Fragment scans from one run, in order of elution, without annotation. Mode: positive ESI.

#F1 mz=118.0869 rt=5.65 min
100.0214:1830
118.0864:9999

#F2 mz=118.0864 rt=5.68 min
118.0872:9999

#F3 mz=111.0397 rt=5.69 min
87.0013:4768
88.0336:3376
97.0281:9999
99.0143:3642
111.0370:3774

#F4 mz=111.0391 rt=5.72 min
79.5138:3886
87.0015:3183
88.0213:6811
97.0340:3691
98.5123:9999
99.5309:4138
108.5148:3755

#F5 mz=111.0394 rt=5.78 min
88.0206:9999
97.0321:4689
99.0148:3999

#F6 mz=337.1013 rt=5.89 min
117.0573:2546
137.1357:1944
159.0431:972
163.1202:2871
173.1280:1759
192.0955:1666
209.1178:2221
243.1832:1528
256.8745:2037
311.1880:1620
335.1564:1620
335.2198:2639
337.1015:9999

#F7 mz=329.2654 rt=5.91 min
95.0836:4174
105.0433:4609
124.1207:3740
135.1085:1565
149.0564:2261
151.0948:2435
163.0753:9999
169.1956:3999
170.9247:1913
175.1531:5566
185.1094:4782
208.1701:5219
233.0756:6259
237.2275:3740
268.2673:3652
273.1802:1565
295.1971:2087
314.1053:2610

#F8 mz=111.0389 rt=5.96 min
91.9541:6966
99.0120:9999

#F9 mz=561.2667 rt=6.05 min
95.0896:1190
133.1013:1373
181.1203:1121
191.1023:1236
227.1294:2106
277.7270:1716
291.1949:1991
292.1926:1190
293.2175:1510
307.2242:1144
351.2197:1258
383.2506:1418
431.3001:1190
447.1312:1487
495.2872:1282
531.3405:1236
559.2844:1465
561.2679:9999

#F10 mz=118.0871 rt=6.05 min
117.6173:1204
118.0867:9999
118.1828:1752

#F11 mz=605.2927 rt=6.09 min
75.0475:1111
125.0927:991
159.0857:923
169.1181:991
186.1062:906
193.1218:889
203.1867:1094
245.1526:871
295.2256:1145
311.2371:1042
324.8393:871
347.1850:957
357.1379:940
437.2611:974
485.3532:1487
544.9254:1042
569.3140:906
605.2950:9999

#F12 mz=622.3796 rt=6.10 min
133.0890:2744
135.0947:3452
199.2025:2434
205.0584:2566
210.1165:2920
247.0362:2920
261.1552:2964
265.1411:2389
283.1832:2434
333.0742:2522
365.1217:2478
365.1569:2700
407.1971:4025
525.3981:3186
542.4243:9999
543.4291:5532
611.3286:2920
619.3134:5488

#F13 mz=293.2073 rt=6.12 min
163.0746:7124
189.1287:5890
203.0990:5479
276.2083:6025
277.1706:8218
277.2103:3836
284.1878:9999

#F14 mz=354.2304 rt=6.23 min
166.8250:5981
190.9647:5048
194.8606:5703
205.1552:6728
211.2065:7104
212.2050:3457
245.0623:7197
245.2335:4953
247.2302:4018
267.0543:4953
319.0822:4580
322.3111:5795
327.2083:3737
331.2988:4860
336.3074:3737
337.2668:3925
338.2167:3925
354.2345:9999

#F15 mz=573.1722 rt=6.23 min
126.0997:2359
133.0896:2440
138.1058:2359
140.0666:2680
195.1354:2359
201.0867:2561
217.1390:2159
348.9987:2199
355.1683:2159
373.1255:2320
391.1872:2320
460.1757:2280
488.3562:2159
552.3101:2519
556.4290:2359
571.0133:2199
571.3826:2519
573.1717:9999

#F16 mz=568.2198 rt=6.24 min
149.0597:6303
184.0804:2556
191.1846:2922
210.1251:3105
228.0889:2876
273.1441:2512
293.0051:2556
295.2231:9999
308.6681:3332
339.1899:2649
347.1961:2374
399.2255:2785
417.7587:2556
432.0720:2832
443.1964:2693
487.3551:3469
508.0967:2466
565.3579:2466

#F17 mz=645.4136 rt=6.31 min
120.9583:4797
127.1443:1258
156.0860:1258
163.0780:2218
164.0813:1514
190.9553:1428
192.9671:1343
243.1490:1279
317.1759:9999
318.1775:2132
320.1874:1300
334.2043:1279
366.1351:1279
396.9091:1151
422.2401:1556
435.3384:1172
451.3102:1407
643.3920:1130

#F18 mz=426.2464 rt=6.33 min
125.1016:4956
141.1099:5751
149.0565:9999
150.0630:4248
189.1669:4956
211.9373:4956
228.9364:5927
230.8866:4868
240.9933:5576
243.1606:8847
250.9447:4423
322.3071:9203
323.3219:4160
332.8240:4689
347.3147:4514
365.2722:4868
369.1617:7524
404.1700:4602

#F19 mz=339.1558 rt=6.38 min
101.0555:4091
137.1309:3701
142.9380:4221
144.9375:2467
177.1293:4545
181.1201:3181
209.0775:3896
210.9934:2922
217.1917:3051
230.2255:2208
291.1365:3571
296.2843:3117
296.3391:2986
304.2345:2661
337.1196:3571
337.1719:3635
337.2193:3310
339.1583:9999

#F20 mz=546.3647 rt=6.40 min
85.1013:3794
89.0606:4711
121.0667:3964
124.0853:4253
133.0856:9999
177.1110:3620
232.1358:3562
276.1628:4023
296.1886:3679
336.8581:3908
390.9081:4311
429.2780:3794
452.3652:4941
468.3893:4426
469.3891:7529
470.3936:3679
498.9655:3908
541.3592:3447

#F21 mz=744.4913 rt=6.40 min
89.0569:2311
118.0954:3152
133.0871:4538
135.1132:3066
179.1298:2522
186.1170:2856
221.1317:2856
232.1237:2688
247.2036:3991
273.2131:2522
291.2312:3110
295.1904:2563
307.2378:2395
325.2048:2395
366.1466:2436
735.9739:4411
736.9821:2395
744.4910:9999

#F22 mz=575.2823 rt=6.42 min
137.0240:607
171.1094:674
177.1135:629
188.1076:595
211.1119:652
229.1922:742
230.1442:787
283.1498:629
305.2376:629
363.2462:731
369.1503:607
393.1913:719
407.2774:584
419.2148:584
475.2703:595
495.2735:652
573.2753:696
575.2821:9999

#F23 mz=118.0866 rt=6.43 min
118.0885:9999

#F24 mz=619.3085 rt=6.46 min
111.0685:452
117.0960:489
120.0442:533
146.0909:459
156.1034:452
177.1158:452
191.9329:482
199.1251:444
221.1422:489
243.1428:615
257.1708:585
260.1249:430
287.1713:511
321.2305:526
499.3610:970
539.4289:555
585.4031:578
619.3121:9999

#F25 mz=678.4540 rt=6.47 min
89.0598:6607
123.0401:6698
135.1201:5779
142.1035:7983
167.1435:6607
205.1232:5870
210.1107:6333
223.1316:6972
247.2122:5688
257.1421:7709
317.6880:6972
338.1216:7618
424.2441:5779
434.2565:6241
439.3294:6424
600.4697:9999
625.4418:6790
675.4173:5962

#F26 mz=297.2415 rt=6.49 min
85.0655:4345
99.0859:3664
105.0739:4345
109.0975:3664
123.1151:3874
147.1207:3664
149.0929:2983
163.1507:2932
165.1310:2722
179.1804:3088
187.1191:3298
195.1410:2671
219.8248:2827
223.1680:3142
245.1682:3088
274.2492:3193
275.1539:2932
279.2339:9999

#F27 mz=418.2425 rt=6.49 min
111.0811:2851
141.0211:2768
141.0391:3347
145.1027:2893
159.0294:5331
169.0141:3513
187.0238:6860
194.9356:3842
209.1322:2810
215.0166:4545
229.0206:2851
241.8056:3305
243.0834:3139
271.0855:9999
299.1415:3635
361.1729:3222
401.2149:6816
402.2062:4172

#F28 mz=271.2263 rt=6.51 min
95.0859:4538
102.0656:7480
111.1188:4118
129.1020:6132
165.1603:3444
198.1545:3950
211.1324:4118
217.2031:6723
226.1336:4958
229.0928:5375
230.1442:3613
234.2000:3444
236.2031:3781
240.1485:3781
248.0058:7480
253.2161:3613
255.1752:9999
267.2201:3530

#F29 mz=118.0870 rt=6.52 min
106.8809:1599
118.0872:9999

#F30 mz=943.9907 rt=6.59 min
143.1077:4406
309.2202:3845
411.1782:3845
424.7480:3496
429.1061:3706
432.2994:4055
446.2316:3916
449.3530:3567
456.2821:3567
499.2898:3496
539.3247:3427
850.7095:4614
871.9341:3706
915.4027:4126
928.6464:3567
941.1983:3427
941.5399:3427
943.9849:9999

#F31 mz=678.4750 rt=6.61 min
107.0434:4694
117.0918:3537
131.0702:4353
133.0877:3877
135.1803:3606
175.1113:3537
209.1151:3469
243.1493:5170
245.1559:4284
246.1405:3537
311.2023:5576
379.2138:4082
384.1852:3606
422.5185:3537
459.2726:3742
462.2896:3606
574.3869:4558
678.4761:9999

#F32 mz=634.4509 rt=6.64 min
165.0889:4819
177.1182:5000
177.1638:5180
193.1579:5454
204.1572:4819
237.1345:5180
247.2082:9999
250.9511:6088
255.2078:5361
291.2301:5546
319.2295:8998
337.2298:5454
391.2623:5000
431.3289:5000
440.2720:5634
617.4114:9545
618.4321:5000
634.4590:9545

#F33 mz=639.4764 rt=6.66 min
144.0582:4111
148.0680:3191
165.1297:4968
189.1342:3066
221.1000:3803
288.9159:3374
326.2312:3252
337.2318:9999
402.9443:4724
411.3115:4477
426.2943:3435
435.3267:3435
459.2895:3986
477.1836:3496
582.3756:4602
583.3259:3803
636.3977:3191
637.3486:3313

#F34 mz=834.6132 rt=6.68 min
89.0625:3000
119.1008:3105
133.0864:7524
211.1350:3105
217.1420:3369
261.1810:3105
293.2298:3210
319.2208:3105
322.8539:3369
334.2181:2895
342.2062:3210
353.1631:3369
424.3672:2842
495.2602:3474
543.4368:4262
585.6566:2842
818.6119:3420
834.6078:9999

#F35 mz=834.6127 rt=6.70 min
115.0720:3862
133.0880:8622
175.1347:3518
176.1016:3999
233.0757:4138
277.2234:4550
295.1562:3999
339.1679:3794
381.2213:3930
390.1970:3518
412.8082:4138
415.3568:4206
469.2350:4550
514.2858:3586
678.3395:3447
699.4498:3586
726.2845:3862
834.6139:9999

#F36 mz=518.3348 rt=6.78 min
99.0416:3049
117.0917:3354
133.0880:9999
137.0006:3537
145.0979:2988
175.8827:3779
183.2076:3476
188.1020:4023
189.1641:3110
280.1704:3293
319.1958:3354
389.2983:3415
421.3478:7319
438.3834:7680
439.3797:7865
481.3462:3901
511.0630:3293
515.2988:3110

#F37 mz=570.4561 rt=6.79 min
87.0460:1651
107.0906:2754
118.0941:1855
121.1029:1739
133.0866:3361
134.0915:2463
156.1134:1767
177.1127:2754
239.1544:1826
277.0746:1623
283.2736:2058
344.7041:2492
487.3586:3391
488.3595:1623
553.4342:2842
553.4976:1767
554.4324:4492
570.4512:9999

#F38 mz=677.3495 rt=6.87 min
89.0607:2920
105.0719:2302
122.1070:1821
133.0943:2268
139.0865:2370
155.0671:2234
186.1442:2749
206.1132:1924
287.2693:2715
315.1988:2062
389.2437:1924
392.2223:2268
394.1775:2062
506.0111:1855
597.5369:1855
675.3849:3401
675.4213:1993
677.3503:9999

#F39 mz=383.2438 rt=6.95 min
107.0709:9999
126.1511:2042
159.1083:2042
178.9650:4226
187.0268:9296
206.8902:2253
213.1299:2817
249.2565:2676
250.9384:2817
303.2888:6762
306.2352:2888
321.1559:2888
337.3291:1338
353.9743:3098
361.8723:3381
365.3255:1902
367.1555:2324
367.9940:2676

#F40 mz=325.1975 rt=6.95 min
107.0824:1837
108.0163:1880
135.1086:2264
137.0589:1452
179.1006:1965
183.1754:2307
213.1648:1324
218.8709:1538
223.1116:1837
223.1383:2734
237.2308:2734
239.2067:2607
241.7686:1111
244.9939:1452
279.2330:2820
304.1030:2008
323.2648:2563
325.1941:9999

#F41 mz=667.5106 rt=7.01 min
109.0644:2101
133.0829:1907
148.1188:1985
157.0987:2490
195.1301:2179
252.1146:2257
307.1022:2179
319.2316:2607
337.1019:2956
338.1124:2296
339.2525:2296
351.2466:9999
352.2533:2646
353.2045:1907
408.3335:1985
448.2205:2140
496.2963:2257
664.4601:5175

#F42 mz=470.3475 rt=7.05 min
89.0607:7402
109.1017:8310
117.0896:9218
144.0725:7270
163.0568:8051
245.1355:8310
283.2369:9999
284.1812:8310
333.1833:9740
362.7238:7533
363.2198:8183
370.3118:8183
370.7296:8442
373.2140:8700
450.2597:7402
451.3151:8051
453.3528:7270
461.8315:9481

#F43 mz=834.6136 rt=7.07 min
111.1189:997
125.1329:980
133.0860:2602
135.1156:997
141.1588:1131
177.0448:1115
177.1112:980
180.9812:1131
189.1096:929
221.1385:1605
267.1780:946
289.1086:946
433.3337:1047
450.3189:980
471.2573:946
818.5850:1689
831.8328:946
834.6169:9999

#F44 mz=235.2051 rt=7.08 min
98.9191:3064
111.9229:4594
121.1052:5043
121.1205:2252
137.0939:5043
149.1367:6757
156.0713:3874
175.9989:4504
179.1087:2702
189.0960:4323
206.1275:4504
209.0979:6484
212.9908:3154
215.1140:6938
218.1980:4414
235.2045:9999

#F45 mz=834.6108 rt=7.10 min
131.0724:1544
133.0860:1405
144.9760:1405
146.0935:1521
244.2137:1428
307.3148:1337
317.3413:1728
353.2867:1337
404.2744:1337
411.1302:1267
515.2627:9999
516.2614:8686
517.2478:1290
517.2573:1474
571.3494:1267
595.4146:1705
831.5582:1636
834.6044:2534

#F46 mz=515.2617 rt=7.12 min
127.0750:929
134.0110:1277
195.0995:962
206.1361:1094
207.1763:1177
245.2151:1011
277.1641:929
285.1573:962
328.1227:929
371.2888:1343
395.3214:1592
397.2661:962
406.2513:945
435.3748:1625
460.3980:945
513.3400:2405
513.3549:1791
515.2620:9999

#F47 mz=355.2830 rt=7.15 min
95.0856:2551
110.1090:2712
150.1361:2469
155.1438:1903
165.1562:1863
169.1622:2186
189.0413:2632
191.1902:2348
226.1597:1741
263.2392:3523
270.1268:2106
288.9294:1863
309.1715:1781
312.2165:2064
321.2487:2064
331.2955:2267
339.2927:1903
355.2784:9999

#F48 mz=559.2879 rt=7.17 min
133.0829:920
182.0659:1500
196.0586:960
228.0831:900
231.1134:940
259.1738:1280
267.1227:1639
269.1345:1100
293.1415:940
311.2758:1560
379.2138:960
387.2734:1319
433.6772:1280
444.2017:980
497.4129:1080
509.8193:1460
556.3920:980
559.2941:9999

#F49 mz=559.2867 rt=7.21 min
111.1145:690
125.0704:737
127.1487:737
137.1309:796
151.9855:928
164.8001:677
239.1480:761
291.1227:690
320.2406:868
343.0006:773
440.3275:1153
456.3539:773
479.3885:1545
479.4742:832
480.4323:677
499.3471:690
541.5024:1082
559.2899:9999

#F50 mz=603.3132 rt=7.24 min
149.1292:1538
173.0861:1824
181.0051:1452
203.1810:1623
227.1201:1852
254.2462:2051
297.2363:1482
318.1701:1595
327.2046:1595
379.1243:1595
448.2451:1567
483.3622:1653
489.2966:1567
523.3462:2251
585.4329:1653
600.5870:1766
601.4297:1452
603.3162:9999

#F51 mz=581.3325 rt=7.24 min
93.0745:1631
124.0786:2276
149.0612:2339
183.2102:1938
187.1163:1969
191.1103:2123
203.9894:1908
235.1531:1754
265.1442:2153
312.8277:1754
400.7322:1538
408.9679:1846
413.1960:1661
452.1383:1692
501.3705:9999
502.1765:1538
502.3673:4585
578.4382:1538

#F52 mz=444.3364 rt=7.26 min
121.0658:1907
149.0589:2873
155.0051:1575
185.0825:1244
188.1430:1216
204.9389:1437
215.1022:1437
227.1652:1713
237.1665:2100
304.9216:1464
327.2588:1382
350.0097:1492
394.2602:1796
394.7578:1382
411.3597:1464
442.2387:1271
442.3474:1354
444.3400:9999

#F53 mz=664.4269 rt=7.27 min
88.0486:1153
127.1534:1327
133.0872:3308
177.1090:2442
184.0724:1077
255.1379:1250
264.1483:1289
303.1331:1096
412.3320:1404
423.9701:1135
435.1810:1153
495.3134:1077
567.4366:2326
584.4738:9999
585.4716:3249
585.5460:1538
586.4805:1269
661.4790:1192

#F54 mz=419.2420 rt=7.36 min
159.1158:2208
165.1271:1350
183.0893:1841
190.9017:1503
203.8817:1350
245.1807:1565
298.9596:1442
311.1916:1319
334.2001:1565
339.2871:9999
340.2891:4140
341.2912:1932
356.3046:1595
361.6946:1902
400.3148:2055
401.2421:2392
403.3234:1963
419.2406:2025

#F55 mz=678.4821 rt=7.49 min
89.0605:1143
133.1033:1032
184.0803:857
194.1313:905
310.8476:1064
311.3079:826
337.1009:921
379.2983:1048
381.1512:1127
410.2995:1095
559.4620:873
598.4547:889
633.5414:1000
641.2202:1159
673.9556:905
675.5200:1016
676.5850:905
678.4813:9999

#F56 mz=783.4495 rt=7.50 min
117.0916:4091
146.0921:4025
165.0860:4545
173.1383:3896
177.1110:4284
225.1768:3896
237.2152:4025
250.1735:3571
261.1711:4741
311.2906:4741
361.3388:3701
427.2505:3506
464.3298:3635
512.2812:4025
530.2585:3571
727.4524:4870
727.7581:5195
783.4442:9999

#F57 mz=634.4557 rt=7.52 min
80.0535:1125
97.1024:867
182.0951:1273
220.0751:849
243.1488:849
278.1938:941
311.3034:1015
328.1652:1125
408.2484:996
414.2511:1199
431.3116:867
455.3478:849
470.3764:959
532.3250:1180
554.4717:1051
613.4777:867
626.4062:885
634.4561:9999

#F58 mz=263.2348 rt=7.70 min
81.0706:3310
93.0707:3379
113.0972:2137
116.9712:4274
121.0984:1448
135.1154:2483
177.1636:3586
179.1776:4274
201.1205:4550
220.8633:1999
247.2110:2619
263.2385:9999

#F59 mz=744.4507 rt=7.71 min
101.0978:1035
113.1332:1289
257.2408:1055
311.2897:1172
337.2302:1211
385.1476:1465
410.2593:1230
416.8002:1094
443.3887:1250
478.4954:1738
542.3664:1211
614.0542:1328
644.5245:1308
647.4698:9999
647.5451:1855
648.4711:7284
649.4837:4160
710.4015:1055

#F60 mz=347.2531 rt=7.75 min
76.0461:7839
95.0875:7569
113.1331:4324
150.0945:6624
162.9094:5675
253.2644:7434
284.1338:1892
309.1360:2162
313.1405:6215
315.1771:4594
318.1770:7839
327.2799:5540
328.2913:9999
330.3223:4864
331.3275:6354
343.8221:5945
345.2538:6759
345.3462:4594

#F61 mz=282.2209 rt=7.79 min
83.0859:986
109.0995:302
115.0804:1207
134.0946:2353
136.0088:785
139.0769:1127
139.1402:282
191.1844:704
202.0858:241
210.1221:684
211.1351:1167
211.1695:463
220.9372:745
225.1500:543
236.9214:704
245.2333:1267
266.1583:402
282.2215:9999

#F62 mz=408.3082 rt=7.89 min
81.0215:2678
108.0404:1902
150.0873:1247
164.1057:1451
178.1192:2495
193.1421:2208
198.1993:1350
206.1503:3415
220.1734:1268
221.1741:2678
222.1772:2536
236.1609:1697
249.1725:1369
250.1773:9999
251.1766:1820
266.1712:2352
351.2865:1390
363.3022:1432

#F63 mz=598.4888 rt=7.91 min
100.0592:2394
111.1167:2488
113.1354:3427
165.0837:2771
177.1188:2488
180.0890:2394
189.1177:2910
285.2141:2629
325.0186:2676
335.1965:2488
371.2234:2676
395.8289:2771
421.3870:2722
561.3734:4084
581.4679:6386
595.3831:5912
596.4161:3051
598.4803:9999

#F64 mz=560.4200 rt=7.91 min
89.0588:2050
133.0759:1837
186.9315:2563
201.1658:2137
226.1506:2050
243.2173:3332
266.0969:1795
300.8220:1837
323.2648:1922
399.2773:1965
429.2133:2137
439.7547:2650
519.4020:1965
526.8679:2990
545.3849:2222
548.9004:3332
557.9120:1880
560.4193:9999

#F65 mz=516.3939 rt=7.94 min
147.1163:2431
151.0704:2191
168.1449:1913
177.1108:5101
199.1015:1872
221.1679:1872
227.1382:2153
229.2162:2949
232.1297:2869
244.2072:2072
279.1731:2032
359.1469:2072
395.2436:1872
401.4450:2869
407.2894:2072
513.3441:2032
514.3410:2112
516.3947:9999

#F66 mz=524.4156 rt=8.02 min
85.1022:6361
89.0588:5702
117.0531:5288
127.1446:4297
131.1111:4545
133.0860:9999
135.0925:4379
161.1107:4708
164.9229:5452
193.1248:5702
283.1743:4460
304.2973:5204
376.0423:5620
381.3296:5204
396.2208:6198
480.4027:4297
522.3621:5288
524.4177:9416

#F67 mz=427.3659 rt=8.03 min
101.0620:4682
105.0842:4284
107.0826:4443
110.0935:3730
121.1008:4443
137.1288:4602
141.0924:5078
154.1057:4919
161.1308:5161
189.1609:5161
250.2305:4523
252.8759:6030
258.2370:4841
289.2810:7616
299.2801:4284
411.3358:4443
425.2997:3808
427.3682:9999

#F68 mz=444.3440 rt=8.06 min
107.0887:4484
187.1547:3969
203.1757:4265
227.1235:3088
233.1792:3308
242.0780:3530
257.1935:4484
287.1987:4043
301.2603:3381
304.9254:3088
313.2784:5663
327.2663:3161
330.2544:4265
333.2706:4484
363.1595:3088
370.2974:4558
442.3353:4780
444.3440:9999

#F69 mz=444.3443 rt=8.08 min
90.9768:1407
95.0856:1407
104.0716:1359
107.0885:1456
166.0659:1869
177.1610:1407
189.0001:1529
191.1763:1432
217.2240:1407
229.0957:1942
233.2092:1407
241.2000:1456
278.2139:1650
294.1563:1577
368.2912:1723
426.3431:1456
442.3597:1601
444.3452:9999

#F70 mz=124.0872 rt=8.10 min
119.9766:1308
124.0868:9999

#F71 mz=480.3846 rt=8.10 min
130.9676:3266
149.0612:3132
180.0862:6865
189.0875:3798
191.1048:3401
239.1500:3332
254.2290:3798
261.1776:3733
266.2491:3999
269.8651:3999
286.8243:3601
314.2427:3601
329.2899:4333
340.7256:3401
458.7991:4267
463.3984:7265
467.7804:3532
480.3817:9999

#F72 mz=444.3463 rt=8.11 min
110.0964:934
111.0790:1014
118.0963:901
120.0878:1160
122.0784:837
142.0822:901
153.0905:950
159.0757:918
170.1123:934
175.1480:1160
179.1219:918
196.1309:1352
203.1783:886
315.1669:853
356.1807:966
442.2648:1191
442.3119:1706
444.3468:9999

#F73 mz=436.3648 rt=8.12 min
99.1169:4375
115.0784:5537
117.0960:4375
121.1029:5356
133.0855:5624
140.0705:4909
149.0599:5356
193.1854:4465
195.1205:5712
202.1312:4909
249.2188:5444
253.2164:4465
254.2164:4375
281.2629:4465
288.9394:4375
330.8721:4643
372.7992:4643
391.3389:9999

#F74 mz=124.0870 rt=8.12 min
83.4415:3759
94.4625:513
102.2223:4785
124.0900:9999

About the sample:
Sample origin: Homo sapiens
MS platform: maXis
Clinical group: healthy
Treatment: common beauty products applied
Material: skin swab, Face
Method: C18 positive ESI, maXis Q-TOF
Time: week 6.5
Title: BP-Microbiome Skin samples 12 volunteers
